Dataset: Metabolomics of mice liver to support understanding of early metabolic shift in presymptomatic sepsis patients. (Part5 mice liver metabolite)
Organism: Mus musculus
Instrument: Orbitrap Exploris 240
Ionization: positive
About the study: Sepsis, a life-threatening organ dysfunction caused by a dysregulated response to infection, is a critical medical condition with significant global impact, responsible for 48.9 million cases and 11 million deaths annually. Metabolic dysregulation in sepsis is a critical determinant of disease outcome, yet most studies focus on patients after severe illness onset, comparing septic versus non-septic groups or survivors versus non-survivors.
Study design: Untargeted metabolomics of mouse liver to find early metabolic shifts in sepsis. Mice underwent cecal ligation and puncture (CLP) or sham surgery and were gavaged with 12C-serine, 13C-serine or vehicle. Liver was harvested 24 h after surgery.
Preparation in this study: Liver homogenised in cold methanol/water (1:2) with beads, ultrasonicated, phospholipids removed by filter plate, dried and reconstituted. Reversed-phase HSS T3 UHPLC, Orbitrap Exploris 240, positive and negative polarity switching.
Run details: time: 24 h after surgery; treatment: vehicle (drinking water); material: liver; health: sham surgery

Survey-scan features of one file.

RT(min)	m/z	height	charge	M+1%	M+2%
5.20	253.118	3.1e5	-	-	-
5.20	236.128	2.9e5	1	18	-
5.20	487.299	2.4e5	-	-	-
5.20	485.359	2.1e5	-	-	-
5.20	271.092	1.8e5	-	-	-
5.21	99.044	2.6e5	-	-	-
5.21	400.201	2.2e5	-	-	-
5.21	115.075	9.7e4	-	-	-
5.21	539.941	8.7e4	3	89	-
5.23	244.191	3.9e5	-	-	-
5.23	359.240	2.4e5	-	-	-
5.23	328.696	1.1e5	-	-	-
5.24	310.140	7.2e5	-	-	-
5.25	72.081	5.2e5	-	-	-
5.25	211.105	4.1e5	-	-	-
5.25	86.096	2.6e5	-	-	-
5.25	127.050	7.6e4	-	-	-
5.26	549.617	5.6e5	3	84	-
5.26	152.057	4.9e5	-	-	-
5.26	548.803	2.0e5	2	62	-
5.26	288.144	1.6e5	-	-	-
5.26	268.104	1.3e5	-	-	-
5.26	823.922	1.0e5	2	91	-
5.26	290.086	8.1e4	-	-	-
5.27	219.134	5.8e5	-	-	-
5.27	283.129	1.7e5	-	-	-
5.27	260.160	1.5e5	-	-	-
5.29	165.031	2.5e5	-	-	-
5.29	540.179	9.3e4	-	-	-
5.30	260.197	4.9e5	-	-	-
5.30	578.628	4.8e5	3	88	-
5.30	245.100	4.5e5	1	11	-
5.30	359.240	4.3e5	1	16	-
5.30	413.138	4.1e5	-	-	-
5.30	131.070	1.1e5	-	-	-
5.30	579.630	8.4e4	-	-	-
5.31	253.118	6.8e5	1	14	-
5.31	235.111	5.7e5	-	-	-
5.31	69.045	5.1e5	-	-	-
5.31	346.197	9.7e4	-	-	-
5.32	132.102	5.1e5	-	-	-
5.32	320.175	2.4e5	-	-	-
5.32	533.236	9.2e4	-	-	-
5.33	118.086	1.0e6	-	-	-
5.33	192.138	9.0e5	1	11	-
5.33	117.959	7.6e5	-	-	-
5.33	302.196	3.9e5	-	-	-
5.33	209.092	1.4e5	-	-	-
5.33	122.096	9.7e4	-	-	-
5.34	132.958	9.9e5	1	3	-
5.34	569.159	9.7e5	-	-	-
5.34	591.141	8.4e5	-	-	-
5.34	133.050	7.0e5	-	-	-
5.34	136.014	3.6e5	-	-	-
5.34	154.025	2.9e5	-	-	-
5.34	154.038	2.6e5	-	-	-
5.34	329.120	2.0e5	-	-	-
5.34	385.008	1.6e5	-	-	-
5.34	316.125	1.4e5	-	-	-
5.34	115.039	1.4e5	-	-	-
5.34	110.035	1.3e5	-	-	-
5.34	364.031	8.4e4	-	-	-
5.34	97.028	7.9e4	-	-	-
5.36	201.123	3.3e5	-	-	-
5.36	297.108	1.5e5	-	-	-
5.36	432.224	1.4e5	-	-	-
5.37	362.211	6.6e5	2	38	-
5.37	294.145	4.3e5	-	-	-
5.37	235.658	3.9e5	-	-	-
5.37	352.198	2.8e5	-	-	-
5.37	279.134	2.2e5	-	-	-
5.38	276.181	3.3e5	-	-	-
5.38	250.144	2.8e5	1	16	-
5.38	373.220	1.5e5	-	-	-
5.38	416.262	1.2e5	-	-	-
5.38	441.251	8.7e4	-	-	-
5.39	332.170	1.0e6	1	19	-
5.39	69.045	5.4e5	-	-	-
5.39	303.145	4.3e5	1	17	-
5.39	74.096	3.5e5	1	6	-
5.39	123.055	3.3e5	-	-	-
5.39	591.656	2.9e5	3	101	-
5.39	150.055	2.5e5	-	-	-
5.39	183.076	1.3e5	-	-	-
5.39	337.079	1.3e5	-	-	-
5.39	81.033	1.3e5	-	-	-
5.39	444.244	1.2e5	-	-	-
5.39	443.993	1.2e5	2	64	-
5.39	101.060	1.2e5	-	-	-
5.40	294.181	4.0e5	-	-	-
5.40	230.139	1.8e5	-	-	-
5.40	572.648	1.8e5	3	109	-
5.40	276.108	1.6e5	-	-	-
5.40	182.081	8.1e4	-	-	-
5.40	429.738	7.9e4	-	-	-
5.41	375.235	2.4e5	-	-	-
5.41	281.074	1.1e5	-	-	-
5.41	633.321	1.0e5	-	-	-
5.41	113.035	7.8e4	-	-	-
5.42	485.359	1.0e6	1	31	-
5.42	84.044	2.0e5	-	-	-
5.42	407.229	1.1e5	1	43	-
5.44	260.160	6.8e5	-	-	-
5.44	267.134	6.7e5	1	13	-
5.44	144.066	3.5e5	-	-	-
5.44	76.039	2.6e5	-	-	-
5.44	146.081	2.3e5	-	-	-
5.45	494.746	4.4e5	2	53	-
5.45	167.082	2.7e5	-	-	-
5.45	298.115	2.5e5	-	-	-
5.45	391.201	2.0e5	-	-	-
5.45	241.118	1.2e5	-	-	-
5.45	235.111	9.5e4	-	-	-
5.46	147.047	6.1e5	-	-	-
5.46	252.109	5.9e5	1	10	-
5.46	104.053	5.9e5	-	-	-
5.46	430.225	2.2e5	2	52	-
5.46	318.202	2.0e5	-	-	-
5.46	136.062	1.6e5	-	-	-
5.47	288.203	7.7e5	-	-	-
5.47	281.113	1.4e5	-	-	-
5.47	144.138	1.1e5	-	-	-
5.47	138.128	8.5e4	-	-	-
5.48	489.778	1.9e5	-	-	-
5.48	361.198	1.4e5	-	-	-
5.48	326.854	1.4e5	-	-	-
5.48	340.198	1.0e5	-	-	-
5.50	239.149	2.4e5	-	-	-
5.50	501.253	2.0e5	2	60	-
5.50	256.175	1.7e5	-	-	-
5.50	341.182	1.2e5	-	-	-
5.50	376.197	9.8e4	-	-	-
5.50	155.081	8.6e4	-	-	-
5.51	267.097	8.3e5	-	-	-
5.51	252.159	7.2e5	1	16	-
5.51	332.170	3.8e5	-	-	-
5.51	304.176	3.0e5	-	-	-
5.51	120.044	2.7e5	-	-	-
5.51	288.192	2.0e5	-	-	-
5.51	289.079	1.2e5	-	-	-
5.51	130.050	9.4e4	-	-	-
5.52	274.061	1.0e6	-	-	-
5.52	484.756	1.0e6	2	57	-
5.52	574.313	1.0e6	-	-	-
5.52	132.958	9.8e5	-	-	-
5.52	401.185	6.1e5	-	-	-
5.52	573.306	5.5e5	-	-	-
5.52	347.266	5.2e5	-	-	-
5.52	137.087	4.7e5	-	-	-
5.52	215.139	3.2e5	1	10	-
5.52	175.134	3.0e5	-	-	-
5.52	231.134	2.9e5	-	-	-
5.52	219.134	2.1e5	-	-	-
5.52	446.182	1.4e5	-	-	-
5.52	685.393	1.3e5	-	-	-
5.52	136.080	1.3e5	-	-	-
5.52	423.167	1.3e5	-	-	-
5.52	685.143	1.2e5	2	94	-
5.52	718.090	1.2e5	-	-	-
5.52	403.185	1.1e5	-	-	-
5.52	110.098	1.1e5	-	-	-
5.52	296.043	1.0e5	-	-	-
5.52	495.748	1.0e5	-	-	-
5.52	113.087	9.8e4	-	-	-
5.52	276.061	9.4e4	-	-	-
5.52	315.064	8.9e4	-	-	-
5.52	279.137	8.9e4	-	-	-
5.52	258.089	8.6e4	-	-	-
5.52	108.086	8.4e4	-	-	-
5.53	156.104	5.3e5	-	-	-
5.53	274.213	4.6e5	-	-	-
5.53	126.118	4.2e5	-	-	-
5.53	138.093	2.3e5	-	-	-
5.53	109.092	1.5e5	-	-	-
5.53	416.227	1.4e5	-	-	-
5.53	195.112	1.3e5	-	-	-
5.53	502.262	1.0e5	-	-	-
5.53	129.128	9.5e4	-	-	-
5.53	281.053	8.5e4	-	-	-
5.53	212.092	8.2e4	-	-	-
5.53	391.997	7.8e4	-	-	-
5.53	340.220	7.7e4	-	-	-
5.53	243.097	7.7e4	-	-	-
5.54	232.154	1.0e6	-	-	-
5.54	359.240	7.4e5	1	19	-
5.54	567.877	5.7e5	2	61	-
5.54	104.053	4.2e5	-	-	-
5.54	360.214	3.0e5	-	-	-
5.54	100.076	2.2e5	-	-	-
5.54	544.769	2.0e5	-	-	-
5.54	276.155	2.0e5	-	-	-
5.54	317.113	1.5e5	-	-	-
5.54	172.124	1.5e5	-	-	-
5.54	378.921	1.4e5	-	-	-
5.54	298.138	1.2e5	-	-	-
5.54	187.108	9.8e4	-	-	-
5.55	251.106	4.9e5	-	-	-
5.56	233.150	7.7e5	-	-	-
5.56	373.281	2.6e5	-	-	-
5.56	134.081	1.2e5	-	-	-
5.56	171.113	1.2e5	-	-	-
5.56	393.135	1.2e5	-	-	-
5.56	307.708	1.1e5	-	-	-
5.57	149.060	8.9e5	1	10	-
5.57	266.011	6.1e5	1	14	10
5.57	131.049	5.4e5	-	-	-
5.57	375.224	3.9e5	-	-	-
5.57	385.085	3.2e5	-	-	-
5.57	347.193	2.7e5	-	-	-
5.57	103.054	2.6e5	-	-	-
5.57	421.256	2.5e5	-	-	-
5.57	208.133	2.3e5	-	-	-
5.57	209.102	2.1e5	-	-	-
5.57	369.175	1.4e5	-	-	-
5.57	332.170	1.3e5	-	-	-
5.57	107.049	1.2e5	-	-	-
5.57	246.145	1.0e5	-	-	-
5.57	287.993	1.0e5	-	-	-
5.57	184.170	9.3e4	-	-	-
5.57	250.039	8.3e4	-	-	-
5.58	383.946	8.9e4	-	-	-
5.58	247.111	7.7e4	-	-	-
5.60	418.753	4.3e5	2	49	-
5.60	384.772	2.8e5	2	45	-
5.61	300.217	2.2e5	-	-	-
5.61	221.170	2.1e5	-	-	-
5.61	643.391	1.9e5	2	79	-
5.61	589.308	1.3e5	3	81	-
5.61	429.598	1.0e5	-	-	-
5.62	232.154	3.9e5	-	-	-
5.62	222.149	2.1e5	1	15	-
5.62	281.107	2.1e5	-	-	-
5.62	359.104	1.7e5	-	-	-
5.62	288.192	1.6e5	-	-	-
5.62	298.176	8.3e4	-	-	-
5.63	369.255	9.8e5	2	46	-
5.63	260.160	3.6e5	-	-	-
5.63	133.061	3.2e5	-	-	-
5.63	306.112	2.7e5	-	-	-
5.63	570.325	2.5e5	-	-	-
5.63	376.263	1.4e5	-	-	-
5.63	631.792	1.2e5	2	70	-
5.63	311.687	1.1e5	-	-	-
5.63	328.094	1.1e5	-	-	-
5.63	409.245	1.0e5	-	-	-
5.63	413.138	1.0e5	-	-	-
5.63	242.150	9.6e4	-	-	-
5.64	316.212	8.8e5	1	16	-
5.64	302.219	5.4e5	1	13	-
5.64	203.139	3.4e5	-	-	-
5.64	530.265	2.4e5	2	64	-
5.64	283.129	1.8e5	-	-	-
5.64	264.159	1.3e5	-	-	-
5.64	100.112	9.2e4	-	-	-
5.65	275.100	3.2e5	-	-	-
5.65	295.129	2.9e5	-	-	-
5.65	136.076	1.7e5	-	-	-
5.65	221.092	8.4e4	-	-	-
5.67	132.958	1.0e6	-	-	-
5.67	118.086	9.6e5	-	-	-
5.67	465.743	1.4e5	2	42	-
5.68	281.150	9.4e5	1	13	-
5.68	89.060	7.5e5	1	4	-
5.68	133.086	6.9e5	1	6	-
5.68	332.170	5.1e5	-	-	-
5.68	177.112	2.7e5	-	-	-
5.68	153.041	2.7e5	-	-	-
5.68	269.088	1.3e5	-	-	-
5.69	217.105	2.9e5	-	-	-
5.69	477.293	2.5e5	-	-	-
5.69	158.027	1.6e5	-	-	-
5.69	241.215	1.6e5	-	-	-
5.69	241.116	9.0e4	-	-	-
5.69	201.123	8.5e4	-	-	-
5.70	137.046	6.4e5	-	-	-
5.70	251.077	6.2e5	-	-	-
5.70	377.146	5.3e5	1	19	-
5.70	273.059	2.7e5	-	-	-
5.70	292.133	2.5e5	-	-	-
5.70	494.261	2.2e5	-	-	-
5.70	324.156	1.6e5	-	-	-
5.71	382.180	5.5e5	1	20	-
5.71	616.322	1.5e5	3	103	-
5.71	468.246	1.2e5	-	-	-
5.71	318.191	9.7e4	-	-	-
5.71	505.611	8.7e4	3	85	-
5.72	97.076	3.3e5	-	-	-
5.72	233.150	2.0e5	-	-	-
5.72	286.183	8.9e4	-	-	-
5.74	246.145	8.8e5	-	-	-
5.74	225.121	2.4e5	-	-	-
5.74	72.081	2.4e5	-	-	-
5.74	229.118	1.7e5	-	-	-
5.74	268.127	1.5e5	-	-	-
5.74	317.161	1.2e5	-	-	-
5.75	256.850	4.2e5	3	49	-
5.75	333.102	1.6e5	-	-	-
5.75	161.071	1.3e5	-	-	-
5.75	315.109	9.8e4	-	-	-
5.75	340.198	7.9e4	-	-	-
5.76	118.086	9.8e5	-	-	-
5.76	300.202	3.2e5	-	-	-
5.76	283.175	1.7e5	-	-	-
5.77	281.150	2.3e5	-	-	-
5.77	430.230	9.9e4	-	-	-
5.78	302.160	1.0e6	1	16	-
5.78	261.145	4.7e5	1	9	-
5.78	283.104	2.3e5	-	-	-
5.78	360.213	1.3e5	-	-	-
5.78	359.240	9.0e4	-	-	-
5.78	664.786	8.7e4	2	90	-
5.78	279.134	7.7e4	-	-	-
5.80	350.153	1.0e6	1	16	5
5.80	90.055	8.2e5	-	-	-
5.80	243.134	7.3e5	1	13	-
5.80	184.097	4.4e5	-	-	-
5.80	258.074	4.1e5	-	-	-
5.80	74.096	3.7e5	-	-	-
5.80	282.142	2.5e5	-	-	-
5.80	629.670	1.3e5	3	73	-
5.80	246.114	1.3e5	-	-	-
5.80	423.224	1.2e5	-	-	-
5.80	320.043	8.3e4	-	-	-
5.81	237.123	1.0e6	1	13	-
5.81	240.079	9.0e5	1	12	34
5.81	269.159	4.9e5	1	12	-
5.81	501.754	1.3e5	2	44	-
5.81	221.116	1.1e5	-	-	-
5.81	312.130	7.8e4	-	-	-
5.82	179.070	5.2e5	-	-	-
5.82	249.127	4.7e5	-	-	-
5.82	218.079	1.9e5	-	-	-
5.82	136.076	1.9e5	-	-	-
5.82	137.060	1.0e5	-	-	-
5.83	221.170	5.2e5	2	30	-
5.83	265.122	3.3e5	-	-	-
5.83	193.138	1.5e5	-	-	-
5.83	234.178	1.3e5	-	-	-
5.83	467.348	1.1e5	-	-	-
5.84	254.094	5.8e5	-	-	-
5.84	189.123	4.2e5	-	-	-
5.84	229.155	3.9e5	-	-	-
5.84	659.372	3.5e5	1	31	-
5.84	206.139	1.9e5	-	-	-
5.84	143.118	1.3e5	-	-	-
5.84	297.144	1.2e5	-	-	-
5.85	223.108	5.9e5	1	13	-
5.85	477.235	3.3e5	1	25	-
5.85	247.129	2.2e5	-	-	-
5.85	523.257	1.8e5	2	58	-
5.85	256.091	1.7e5	-	-	-
5.85	300.155	9.0e4	-	-	-
5.86	132.102	5.7e5	-	-	-
5.86	373.244	4.5e5	-	-	-
5.86	157.133	1.5e5	-	-	-
5.86	185.128	1.1e5	-	-	-
5.86	446.240	1.1e5	-	-	-
5.88	115.039	3.6e5	-	-	-
5.88	401.287	7.9e4	-	-	-
5.89	256.850	6.4e5	3	42	-
5.89	300.217	4.4e5	-	-	-
5.89	290.171	2.4e5	-	-	-
5.89	312.153	2.1e5	-	-	-
5.89	255.131	1.7e5	-	-	-
5.89	252.109	1.4e5	-	-	-
5.90	589.260	1.4e5	2	77	-
5.90	692.374	8.5e4	-	-	-
5.90	306.145	8.4e4	-	-	-
5.90	215.139	7.7e4	-	-	-
5.91	269.159	3.3e5	1	14	-
5.91	417.246	2.3e5	-	-	-
5.91	281.099	1.8e5	-	-	-
5.91	331.198	1.1e5	-	-	-
5.92	253.128	6.3e5	1	9	-
5.92	225.121	3.8e5	-	-	-
5.92	350.171	2.0e5	-	-	-
5.92	270.155	1.6e5	-	-	-
5.92	663.353	9.1e4	3	95	-
5.92	300.200	8.7e4	-	-	-
5.92	347.192	8.1e4	-	-	-
5.92	292.201	7.7e4	-	-	-
5.93	118.086	9.2e5	-	-	-
5.93	159.102	3.3e5	-	-	-
5.93	258.170	2.4e5	-	-	-
5.93	499.251	2.4e5	-	-	-
5.93	308.197	2.2e5	-	-	-
5.93	85.065	1.2e5	-	-	-
5.93	293.191	1.0e5	-	-	-
5.94	264.188	1.6e5	-	-	-
5.94	70.065	8.0e4	-	-	-
5.96	313.122	1.8e5	-	-	-
5.96	199.144	8.5e4	-	-	-
5.97	250.093	7.1e5	-	-	-
5.97	344.228	3.3e5	-	-	-
5.97	288.192	2.1e5	-	-	-
5.97	361.198	2.0e5	-	-	-
5.97	540.180	1.6e5	-	-	-
5.97	310.174	1.2e5	-	-	-
5.97	450.209	1.2e5	2	51	-
5.97	215.093	8.5e4	-	-	-
